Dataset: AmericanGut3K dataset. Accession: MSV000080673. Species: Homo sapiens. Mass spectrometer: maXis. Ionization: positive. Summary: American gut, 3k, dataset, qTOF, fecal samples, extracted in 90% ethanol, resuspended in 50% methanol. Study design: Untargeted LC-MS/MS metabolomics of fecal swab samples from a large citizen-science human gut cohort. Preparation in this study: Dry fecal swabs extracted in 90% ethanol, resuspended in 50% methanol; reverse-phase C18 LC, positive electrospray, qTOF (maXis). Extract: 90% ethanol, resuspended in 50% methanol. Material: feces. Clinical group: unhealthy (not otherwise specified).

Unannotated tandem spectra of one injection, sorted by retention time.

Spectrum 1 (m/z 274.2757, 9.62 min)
106.0850/7
124.0922/5
216.1660/8
256.2600/5
274.2753/100

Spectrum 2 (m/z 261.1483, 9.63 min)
90.9736/70
141.1131/95
194.8942/89
259.1134/100

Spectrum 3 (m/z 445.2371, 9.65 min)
80.9461/19
183.0121/14
209.0010/13
254.2008/13
263.1362/13
279.1511/17
282.0474/10
341.2003/38
353.2326/10
364.9967/12
399.2379/34
443.1679/15
443.2256/12
443.3289/100

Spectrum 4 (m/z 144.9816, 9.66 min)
85.0381/5
98.0985/7
121.9657/100
131.9616/38
133.9608/7
144.9850/68

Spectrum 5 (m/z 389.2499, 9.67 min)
91.0554/7
147.1152/6
149.0611/6
159.9604/7
160.9100/5
200.8881/8
225.1099/10
226.1212/5
237.0647/6
283.1472/5
299.1557/4
341.1917/13
372.3146/6
387.1137/7
387.1984/100
387.2803/13
389.2495/18

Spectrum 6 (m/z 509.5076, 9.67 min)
115.0710/5
181.1193/5
184.1623/8
190.8972/8
212.8146/7
215.1576/8
226.2183/8
253.2657/10
254.2512/52
255.2553/22
256.2590/7
271.2782/5
281.2971/22
282.2805/71
283.1763/10
283.2657/10
284.2776/11
284.8258/8
285.2294/7
299.3022/13
300.3095/7
309.0857/7
310.3054/7
311.1738/9
313.1297/4
327.2387/5
377.3289/8
438.7823/6
449.1511/5
465.3678/5
466.1966/7
507.2683/5
507.2947/6
507.3364/11
507.3705/7
509.5058/100

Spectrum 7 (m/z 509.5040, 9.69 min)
89.0652/9
117.0922/5
173.0837/4
225.2261/6
227.2281/5
237.1626/5
253.2615/7
254.2093/5
254.2489/67
255.2478/9
256.2543/5
271.2711/7
273.2384/5
281.2388/6
281.2836/8
282.1691/4
282.2795/41
283.2846/12
299.2654/7
299.3113/14
300.3071/8
305.2470/6
310.3122/5
311.3220/4
312.3227/4
449.0868/6
449.3205/8
450.2287/4
467.3620/5
483.8908/5
503.8046/6
506.2898/6
506.8690/5
507.1813/4
507.3235/18
509.5065/100

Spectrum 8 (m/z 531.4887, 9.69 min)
115.0746/4
115.9587/4
158.0421/6
181.9540/4
183.1193/5
190.9010/3
192.8976/4
215.0947/5
228.1134/5
228.2264/3
229.2256/4
244.8712/4
261.1047/4
314.2302/4
335.1892/4
362.8958/4
367.1405/4
419.2190/6
449.2127/4
466.2411/5
469.0802/4
486.3177/5
489.8143/5
523.2852/3
524.1953/3
528.3835/4
528.5591/5
528.9618/4
529.2164/5
529.3189/5
529.3593/7
531.4831/100

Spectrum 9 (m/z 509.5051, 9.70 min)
99.0874/9
109.0992/7
124.0147/5
138.0531/5
140.0702/13
157.1192/14
168.0770/6
226.2215/14
227.2024/6
227.9792/7
228.2281/8
253.2591/21
254.2458/50
271.2665/5
272.9590/5
281.2851/12
282.2767/84
283.2880/21
293.1459/7
299.3045/5
310.3033/13
311.2907/8
327.3351/13
339.2953/6
340.9919/5
353.2235/5
386.6873/5
389.2034/8
419.1186/5
439.0389/7
443.0084/5
490.3222/6
493.3714/5
507.0401/5
507.3027/5
509.5063/100

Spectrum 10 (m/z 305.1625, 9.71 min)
80.0510/100
145.0971/55
197.0824/41
207.8936/61
236.9802/50
303.1310/50
303.1837/36

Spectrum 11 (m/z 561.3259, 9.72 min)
81.0296/4
87.0415/4
99.0463/6
158.0256/3
158.9605/4
225.0411/4
236.2415/5
267.2103/3
282.2816/15
295.1938/3
310.3084/11
311.3130/3
328.8344/4
354.9768/3
368.2536/5
414.4839/4
457.2765/8
467.2897/4
472.3448/3
495.1887/3
515.3099/7
516.3179/3
517.3285/5
525.8554/4
548.3221/4
551.7476/4
558.9937/4
559.3821/91
559.5172/32
561.3256/100

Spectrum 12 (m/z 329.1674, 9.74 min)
90.9767/36
107.0854/47
193.0268/35
211.2021/45
237.1530/40
247.1794/51
249.2305/31
283.1503/100
287.9814/28
323.8561/20
326.0669/29
327.2594/23

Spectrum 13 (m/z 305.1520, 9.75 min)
80.9472/51
82.9451/32
113.0615/76
155.0321/36
156.0672/51
246.0854/34
303.1414/100
303.1772/30

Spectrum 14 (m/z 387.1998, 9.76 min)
177.0822/5
195.0103/5
278.9745/4
282.2905/4
283.1520/7
320.3178/8
322.3145/6
326.9852/5
341.2066/4
385.1335/5
385.2548/51
385.2920/21
387.1985/100

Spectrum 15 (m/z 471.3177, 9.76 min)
80.9464/47
95.0856/97
149.9440/75
251.0478/83
282.9222/64
301.0707/64
323.1776/78
349.1829/50
400.9976/75
403.1135/100
450.1072/78
451.3645/81
468.6976/69
469.2609/81
469.3085/72
469.3399/75

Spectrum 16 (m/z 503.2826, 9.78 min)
183.0591/5
185.1140/7
188.0913/5
242.1355/4
248.7185/4
249.1369/7
361.2645/6
362.2810/6
377.2592/5
401.1794/4
437.1572/4
457.2843/11
458.2697/4
500.2931/5
500.4207/4
501.2400/7
501.3188/15
501.3730/10
503.2841/100

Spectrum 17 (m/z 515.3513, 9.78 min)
87.0467/7
90.9804/7
133.0930/9
149.0197/6
251.1299/5
274.2729/3
311.1276/5
333.2836/4
398.7763/4
399.3192/3
427.2657/3
432.9611/4
469.2824/3
469.3264/6
471.1531/4
512.3524/7
512.5126/9
513.0555/4
513.3848/5
513.4283/6
513.5166/3
515.3543/100

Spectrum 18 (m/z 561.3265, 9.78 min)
111.0833/3
117.0932/4
140.0488/4
167.0882/3
182.9597/4
212.1248/4
241.0018/6
264.2626/4
282.2783/14
299.3066/3
309.3246/6
310.3099/7
311.2962/4
323.2205/4
327.3383/3
349.0202/4
390.0674/4
393.2040/5
415.2304/3
416.2371/3
423.2902/3
470.9251/5
479.3094/7
489.3329/4
515.3317/15
516.3182/3
516.8718/4
541.2516/4
541.3979/5
543.0083/4
545.5673/3
558.5421/4
559.3826/90
559.4422/6
559.5194/37
561.3278/100

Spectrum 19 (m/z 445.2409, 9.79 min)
80.9525/5
121.0994/4
217.0853/2
226.1170/3
262.1253/4
301.1073/4
319.2218/2
341.1942/9
353.2464/5
385.2041/3
387.1882/3
399.1817/3
399.2305/5
442.2806/4
443.1151/3
443.2198/3
443.2964/21
443.3300/20
445.2422/100

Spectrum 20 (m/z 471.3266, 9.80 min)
131.0896/6
133.1754/10
158.9592/5
232.7810/6
240.1561/5
263.1833/5
273.2717/5
355.1648/8
449.7994/8
452.3932/5
468.3555/4
469.2104/6
469.3654/7
471.3328/100

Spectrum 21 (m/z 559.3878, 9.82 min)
80.9516/19
87.0452/100
99.0789/18
123.0419/14
124.0834/22
125.0736/20
147.1148/21
171.1388/24
180.8701/19
203.1271/29
206.1429/16
231.2168/16
238.9696/13
254.2499/25
264.9865/19
287.0074/14
305.0198/16
316.9668/33
346.9718/17
387.1880/21
391.4076/30
393.2202/16
464.7415/22
470.3183/16
503.2815/19
514.3702/16
515.2708/16
515.3162/45
539.4032/16
545.2059/16
556.4055/20
556.4470/15
557.2048/22
557.3323/19
557.3840/47
557.4565/27

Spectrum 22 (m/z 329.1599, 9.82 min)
83.0858/9
90.9760/6
152.9997/5
158.9605/5
161.0124/8
220.1002/5
234.9058/8
273.0937/6
282.2829/4
283.0237/7
283.1150/7
286.3074/6
305.9735/6
327.0612/8
327.2122/12
329.1552/100

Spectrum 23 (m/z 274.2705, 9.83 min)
88.0743/7
107.0694/6
132.9854/5
207.1068/5
211.1352/6
247.2045/4
274.2741/100

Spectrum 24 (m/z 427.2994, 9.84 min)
90.9777/100
137.0624/56
144.9007/53
223.1075/66
242.1776/69
424.5000/91
425.1456/63
425.3429/94
425.3829/78

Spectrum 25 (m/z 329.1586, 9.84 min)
80.9466/4
152.1180/8
158.9347/3
161.0160/4
207.0771/3
208.9105/5
244.8887/4
301.8836/4
326.2975/5
327.1767/9
327.2080/6
327.2435/7
327.3798/8
329.1565/100

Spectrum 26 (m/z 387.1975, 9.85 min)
87.0449/3
94.0737/4
149.1307/3
209.0104/2
283.1456/2
291.1253/3
316.9795/2
341.1906/7
342.2029/2
349.2467/4
368.3746/4
385.1128/2
385.2578/39
385.3034/8
387.1986/100

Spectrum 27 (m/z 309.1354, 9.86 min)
80.9484/6
131.0696/9
140.0710/9
142.9021/9
267.0110/7
291.2116/10
309.1335/100

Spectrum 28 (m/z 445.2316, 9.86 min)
80.9528/33
107.9668/20
117.0919/24
183.2071/23
216.9220/14
290.8490/12
293.0996/18
341.1884/18
342.1845/13
357.1980/23
387.1846/13
393.2448/14
396.0810/18
399.1450/11
399.2311/31
400.2325/22
401.2483/35
401.2923/15
418.3813/14
442.2296/21
442.4355/26
443.2433/18
443.2958/84
443.3297/100

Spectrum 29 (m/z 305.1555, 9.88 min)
125.0908/6
221.1073/8
303.1438/16
305.1590/100

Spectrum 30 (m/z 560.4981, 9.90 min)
99.0775/30
124.0863/61
125.0679/27
132.1037/51
203.1267/37
218.9781/37
226.9548/32
262.1374/46
272.9724/24
282.2787/27
285.8174/32
310.3331/28
343.1052/28
345.1941/24
349.1783/34
393.2068/27
457.2705/34
458.2821/39
459.2787/27
499.4344/28
505.2768/27
509.2631/26
515.3228/100
541.4213/28
557.2629/24
557.2955/42
557.3854/73
557.5507/24
558.0520/28
558.2532/30
558.4186/35

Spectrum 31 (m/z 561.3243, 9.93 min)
82.9456/6
90.9685/4
117.0907/5
158.9592/4
222.9826/3
226.0786/6
226.9575/5
253.2418/5
264.2397/4
275.1659/5
295.2611/3
309.3338/3
310.3100/8
322.9536/4
333.1518/5
337.2246/3
369.3064/4
393.9791/3
399.2332/4
403.4694/4
458.2872/4
474.3740/3
496.3123/6
505.2654/6
515.3131/15
519.7969/5
556.8049/4
557.8497/5
558.3637/3
558.4434/4
559.0444/4
559.0984/7
559.3814/84
559.5147/43
561.3287/100

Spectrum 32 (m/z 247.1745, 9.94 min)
80.9486/10
107.0672/4
123.8615/3
124.0869/100
125.0945/10
148.0878/10
206.1363/7

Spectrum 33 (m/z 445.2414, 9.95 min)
90.9781/3
148.9368/3
151.0015/5
184.0617/4
225.0439/4
227.0107/4
229.1432/5
276.9452/5
307.0076/4
341.2041/15
353.2144/7
364.9774/6
375.2540/5
399.2387/8
404.9631/4
417.3722/4
443.1766/4
443.2906/29
443.3324/29
445.2411/100

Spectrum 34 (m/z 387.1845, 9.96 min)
125.8443/8
157.0186/8
163.0038/9
168.0761/22
209.0191/7
216.9468/16
239.1152/10
283.1418/12
295.1812/7
312.0923/8
340.3479/9
341.2015/20
342.1991/10
371.2352/18
379.8441/12
385.2552/100
385.2968/65
385.3391/6

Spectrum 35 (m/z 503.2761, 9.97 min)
121.1014/3
198.0155/4
201.0764/3
263.1758/3
269.1136/4
277.1430/5
320.8553/3
345.1864/3
368.9935/4
370.3233/4
437.1815/3
445.2261/4
457.2812/3
458.2697/3
462.9815/4
463.9797/3
465.4293/3
483.0399/3
500.2549/3
500.3169/4
501.3541/11
503.2810/100

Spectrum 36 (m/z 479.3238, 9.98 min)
98.9845/15
124.9324/6
166.0905/11
276.9411/7
292.3586/9
311.1367/16
311.1950/5
333.1609/9
337.2696/6
359.2131/5
396.7709/9
409.1437/10
437.9117/9
463.3683/7
477.7512/11
479.3279/100

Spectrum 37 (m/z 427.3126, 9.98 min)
80.9471/21
90.9768/52
208.9131/22
220.0931/19
221.1879/14
242.2893/14
253.0486/17
380.2609/27
380.3042/17
381.2919/25
384.3447/15
384.9869/14
403.7117/13
424.4490/34
425.2220/14
425.2797/48
425.3211/14
425.4082/17
425.4630/100

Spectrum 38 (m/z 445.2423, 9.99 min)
161.1286/6
239.1437/5
278.3302/5
278.9060/7
279.0871/6
315.3016/7
338.3395/7
341.2072/4
343.2166/5
399.2246/16
400.2342/7
404.9949/5
442.3027/6
443.2946/29
443.3407/24
445.2416/100

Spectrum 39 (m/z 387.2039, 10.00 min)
80.9490/8
123.0365/4
132.9882/2
174.9900/4
218.9050/2
225.1057/3
259.1182/3
299.1458/3
320.0020/2
320.0270/4
322.9713/2
341.1909/14
342.1938/3
385.0911/3
385.2631/29
387.1990/100

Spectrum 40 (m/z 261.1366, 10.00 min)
90.9769/100
122.0495/33
142.8615/73
217.0408/92
236.9803/65
